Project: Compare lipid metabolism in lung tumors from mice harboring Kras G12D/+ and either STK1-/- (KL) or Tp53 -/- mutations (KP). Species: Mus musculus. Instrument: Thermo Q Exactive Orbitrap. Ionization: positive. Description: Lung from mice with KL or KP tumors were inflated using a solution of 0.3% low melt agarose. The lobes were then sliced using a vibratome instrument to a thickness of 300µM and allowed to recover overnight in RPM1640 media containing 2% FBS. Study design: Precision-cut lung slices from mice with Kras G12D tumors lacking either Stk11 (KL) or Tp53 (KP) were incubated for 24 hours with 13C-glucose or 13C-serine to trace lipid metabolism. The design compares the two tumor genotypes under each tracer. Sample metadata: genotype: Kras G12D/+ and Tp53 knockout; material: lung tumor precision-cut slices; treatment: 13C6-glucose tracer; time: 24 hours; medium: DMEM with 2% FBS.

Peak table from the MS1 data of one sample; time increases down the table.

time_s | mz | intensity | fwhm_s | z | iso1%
677 | 675.588 | 5.3e6 | 5 | 1 | 50
677 | 884.603 | 4.4e6 | 6 | 1 | 40
677 | 917.632 | 1.6e6 | 6 | 1 | 83
677 | 636.563 | 1.4e6 | 7 | - | -
677 | 583.323 | 1.4e6 | 6 | - | -
677 | 643.587 | 1.4e6 | 6 | - | -
677 | 692.592 | 1.3e6 | 4 | - | -
677 | 827.662 | 1.2e6 | 6 | 1 | 44
677 | 735.571 | 8.7e5 | 5 | - | -
677 | 603.292 | 8.2e5 | 6 | - | -
677 | 822.563 | 6.5e5 | 3 | - | -
677 | 686.511 | 6.5e5 | 5 | - | -
677 | 922.649 | 5.9e5 | 6 | - | -
677 | 672.541 | 5.2e5 | 8 | - | -
677 | 877.609 | 4.9e5 | 6 | - | -
677 | 809.604 | 4.0e6 | 5 | 1 | 49
677 | 794.552 | 3.3e6 | 6 | 1 | 43
677 | 828.552 | 2.0e6 | 5 | 1 | 50
677 | 1767.146 | 7.3e5 | 4 | 1 | 86
677 | 845.617 | 7.0e5 | 6 | - | -
677 | 565.518 | 7.0e5 | 8 | - | -
677 | 617.580 | 6.7e5 | 7 | - | -
677 | 658.524 | 6.6e5 | 5 | - | -
677 | 802.594 | 5.4e5 | 7 | - | -
677 | 743.540 | 4.9e5 | 5 | - | -
678 | 799.583 | 7.7e5 | 5 | - | -
678 | 874.664 | 7.2e5 | 5 | - | -
678 | 612.564 | 4.9e5 | 5 | - | -
678 | 674.582 | 4.9e5 | 3 | - | -
678 | 699.545 | 4.3e6 | 6 | - | -
678 | 608.550 | 4.1e6 | 11 | - | -
678 | 789.573 | 3.7e6 | 4 | 1 | 51
678 | 785.560 | 3.6e6 | 4 | 1 | 68
678 | 909.545 | 3.5e6 | 8 | 1 | 60
678 | 831.559 | 3.0e6 | 9 | - | -
678 | 832.568 | 2.8e6 | 6 | - | -
678 | 649.400 | 1.6e6 | 4 | 1 | 42
678 | 709.578 | 1.2e6 | 5 | 1 | 52
678 | 745.547 | 8.9e5 | 9 | - | -
678 | 618.584 | 8.4e5 | 12 | - | -
678 | 616.577 | 8.2e5 | 12 | - | -
679 | 698.541 | 4.8e6 | 4 | - | -
679 | 700.548 | 4.8e6 | 5 | - | -
679 | 705.564 | 4.0e6 | 5 | 1 | 49
679 | 704.561 | 3.7e6 | 3 | - | -
679 | 846.594 | 2.3e6 | 4 | 1 | 42
679 | 512.196 | 1.4e6 | 13 | 1 | 32
679 | 786.527 | 1.2e6 | 18 | - | -
679 | 823.547 | 1.2e6 | 5 | - | -
679 | 727.574 | 1.1e6 | 5 | 1 | 40
679 | 835.579 | 9.4e5 | 8 | - | -
679 | 1262.816 | 8.3e5 | 5 | - | -
679 | 1773.003 | 8.1e5 | 5 | 1 | 70
679 | 829.568 | 6.2e5 | 4 | - | -
679 | 568.528 | 5.2e5 | 5 | - | -
679 | 713.592 | 4.8e5 | 5 | - | -
679 | 840.573 | 2.6e6 | 4 | 1 | 60
679 | 844.613 | 1.2e6 | 4 | - | -
679 | 843.583 | 9.8e5 | 4 | 1 | 57
679 | 1723.100 | 6.6e5 | 5 | 1 | 130
679 | 1261.813 | 6.6e5 | 6 | - | -
679 | 768.516 | 4.8e5 | 14 | - | -
680 | 765.536 | 2.1e6 | 11 | - | -
680 | 873.620 | 1.9e6 | 6 | 1 | 57
680 | 887.004 | 1.1e6 | 8 | 2 | 115
680 | 1434.051 | 7.0e5 | 8 | 1 | 71
680 | 610.557 | 5.8e5 | 8 | - | -
680 | 520.508 | 5.5e5 | 4 | - | -
680 | 622.597 | 4.8e5 | 4 | - | -
680 | 662.511 | 4.1e6 | 6 | 1 | 43
680 | 856.594 | 2.1e6 | 5 | 1 | 43
680 | 766.538 | 1.6e6 | 12 | 1 | 51
680 | 1026.692 | 1.1e6 | 4 | 1 | 50
680 | 821.589 | 9.0e5 | 6 | - | -
680 | 1699.097 | 8.6e5 | 10 | 1 | 97
680 | 1437.062 | 8.3e5 | 6 | 1 | 77
680 | 797.529 | 6.7e5 | 5 | - | -
680 | 1532.088 | 6.7e5 | 4 | - | -
680 | 1676.100 | 6.4e5 | 10 | - | -
680 | 737.493 | 6.4e5 | 5 | - | -
680 | 666.523 | 6.3e5 | 3 | - | -
680 | 823.567 | 6.0e5 | 4 | - | -
680 | 619.587 | 6.0e5 | 12 | - | -
680 | 749.600 | 5.3e5 | 10 | - | -
680 | 658.237 | 5.1e5 | 8 | 3 | 148
680 | 668.531 | 4.9e5 | 2 | - | -
680 | 820.548 | 4.8e5 | 4 | - | -
681 | 775.547 | 5.7e6 | 7 | 1 | 45
681 | 802.557 | 2.4e6 | 5 | 1 | 30
681 | 795.583 | 2.3e6 | 5 | 1 | 45
681 | 805.573 | 1.9e6 | 6 | 1 | 53
681 | 739.500 | 1.5e6 | 5 | 1 | 48
681 | 813.975 | 1.0e6 | 7 | 2 | 88
681 | 1508.088 | 7.6e5 | 4 | - | -
681 | 1651.090 | 5.6e5 | 10 | - | -
681 | 1727.115 | 4.8e5 | 5 | - | -
681 | 816.573 | 3.9e6 | 6 | 1 | 52
681 | 822.593 | 3.4e6 | 5 | 1 | 32
681 | 799.546 | 2.5e6 | 5 | 1 | 41
681 | 719.531 | 2.0e6 | 4 | 1 | 39
681 | 1487.077 | 1.9e6 | 5 | 1 | 76
681 | 771.593 | 1.0e6 | 6 | - | -
681 | 1511.091 | 8.4e5 | 7 | - | -
681 | 970.717 | 6.1e5 | 7 | - | -
681 | 786.506 | 6.1e5 | 2 | - | -
681 | 1535.092 | 5.9e5 | 7 | - | -
682 | 930.605 | 5.3e6 | 6 | - | -
682 | 781.567 | 4.5e6 | 5 | 1 | 49
682 | 819.583 | 4.1e6 | 5 | 1 | 45
682 | 766.577 | 3.8e6 | 6 | - | -
682 | 656.560 | 3.2e6 | 5 | 1 | 48
682 | 933.615 | 2.0e6 | 7 | 1 | 62
682 | 796.547 | 1.7e6 | 6 | 1 | 50
682 | 916.589 | 1.5e6 | 6 | 1 | 48
682 | 736.490 | 1.4e6 | 6 | - | -
682 | 770.590 | 1.2e6 | 6 | - | -
682 | 778.556 | 1.0e6 | 4 | 1 | 42
682 | 1492.094 | 7.7e5 | 4 | 1 | 66
682 | 1516.105 | 6.6e5 | 4 | - | -
682 | 1505.078 | 5.5e5 | 7 | 1 | 118
682 | 1529.081 | 5.1e5 | 4 | - | -
682 | 851.592 | 5.1e5 | 12 | - | -
682 | 1533.090 | 4.7e5 | 4 | - | -
682 | 732.949 | 4.6e5 | 6 | - | -
682 | 1463.077 | 3.9e6 | 5 | 1 | 83
682 | 913.579 | 3.7e6 | 6 | - | -
682 | 752.518 | 2.9e6 | 9 | 1 | 43
682 | 1484.067 | 1.2e6 | 5 | 1 | 88
682 | 797.590 | 9.5e5 | 9 | - | -
682 | 620.591 | 8.1e5 | 11 | - | -
682 | 777.553 | 7.6e5 | 7 | - | -
682 | 1600.078 | 7.5e5 | 8 | - | -
682 | 776.519 | 7.3e5 | 5 | - | -
682 | 924.640 | 7.3e5 | 4 | - | -
682 | 859.528 | 6.9e5 | 5 | - | -
682 | 765.612 | 6.8e5 | 5 | - | -
682 | 1626.943 | 5.3e5 | 6 | - | -
682 | 719.514 | 4.7e5 | 4 | - | -
683 | 1460.067 | 2.5e6 | 6 | 1 | 85
683 | 813.573 | 2.0e6 | 3 | 1 | 46
683 | 694.479 | 1.1e6 | 4 | - | -
683 | 668.541 | 1.1e6 | 4 | - | -
683 | 838.593 | 6.5e5 | 4 | - | -
683 | 1648.077 | 6.3e5 | 6 | - | -
683 | 787.530 | 5.4e5 | 7 | - | -
683 | 722.524 | 5.4e5 | 3 | - | -
683 | 753.573 | 5.3e6 | 5 | - | -
683 | 712.490 | 5.0e6 | 5 | 1 | 39
683 | 840.555 | 3.2e6 | 11 | 1 | 52
683 | 675.564 | 6.5e5 | 5 | - | -
683 | 724.529 | 6.4e5 | 6 | - | -
683 | 676.566 | 6.2e5 | 4 | 1 | 54
683 | 697.521 | 5.9e5 | 4 | 1 | 57
683 | 723.527 | 5.1e5 | 4 | - | -
684 | 715.500 | 2.7e6 | 5 | 1 | 37
684 | 814.593 | 1.7e6 | 5 | 1 | 60
684 | 667.537 | 1.4e6 | 5 | - | -
684 | 923.637 | 1.3e6 | 4 | - | -
684 | 670.547 | 7.7e5 | 5 | - | -
684 | 1601.080 | 6.7e5 | 7 | - | -
684 | 725.534 | 5.6e5 | 6 | - | -
684 | 820.568 | 5.5e5 | 10 | - | -
684 | 721.521 | 4.8e5 | 4 | - | -
684 | 827.592 | 4.7e5 | 7 | - | -
684 | 791.552 | 4.2e6 | 10 | - | -
684 | 691.500 | 3.8e6 | 5 | 1 | 38
684 | 834.524 | 2.6e6 | 8 | 1 | 43
684 | 531.461 | 1.2e6 | 9 | - | -
684 | 1624.078 | 1.2e6 | 8 | 1 | 93
684 | 594.544 | 1.1e6 | 7 | - | -
684 | 672.553 | 8.4e5 | 5 | 1 | 59
684 | 1649.081 | 8.1e5 | 12 | 1 | 70
684 | 817.601 | 6.0e5 | 4 | - | -
684 | 920.630 | 5.1e5 | 3 | - | -
684 | 680.512 | 4.8e5 | 3 | - | -
684 | 703.541 | 4.8e5 | 3 | - | -
684 | 669.544 | 4.7e5 | 4 | - | -
685 | 591.534 | 2.1e6 | 6 | 1 | 50
685 | 534.487 | 6.4e5 | 4 | - | -
685 | 576.506 | 6.2e5 | 9 | - | -
685 | 1499.116 | 5.1e5 | 6 | - | -
685 | 785.605 | 4.8e6 | 5 | 1 | 44
685 | 907.636 | 2.6e6 | 5 | 1 | 55
685 | 784.583 | 1.7e6 | 5 | 1 | 49
685 | 1702.115 | 1.1e6 | 6 | 1 | 65
685 | 772.546 | 1.1e6 | 7 | 1 | 42
685 | 1255.788 | 6.8e5 | 5 | - | -
685 | 825.585 | 6.8e5 | 8 | 1 | 83
685 | 1726.113 | 6.3e5 | 16 | - | -
685 | 760.584 | 5.9e5 | 3 | - | -
685 | 897.017 | 5.0e5 | 4 | - | -
685 | 701.533 | 4.8e5 | 6 | - | -
685 | 1647.446 | 4.8e5 | 4 | - | -
686 | 916.638 | 6.6e5 | 4 | 1 | 82
686 | 595.559 | 5.9e5 | 7 | - | -
686 | 1652.094 | 5.1e5 | 10 | - | -
686 | 823.618 | 4.9e5 | 4 | - | -
687 | 892.589 | 4.3e6 | 4 | 1 | 43
687 | 516.425 | 1.7e6 | 4 | 1 | 33
687 | 564.428 | 1.2e6 | 5 | 1 | 43
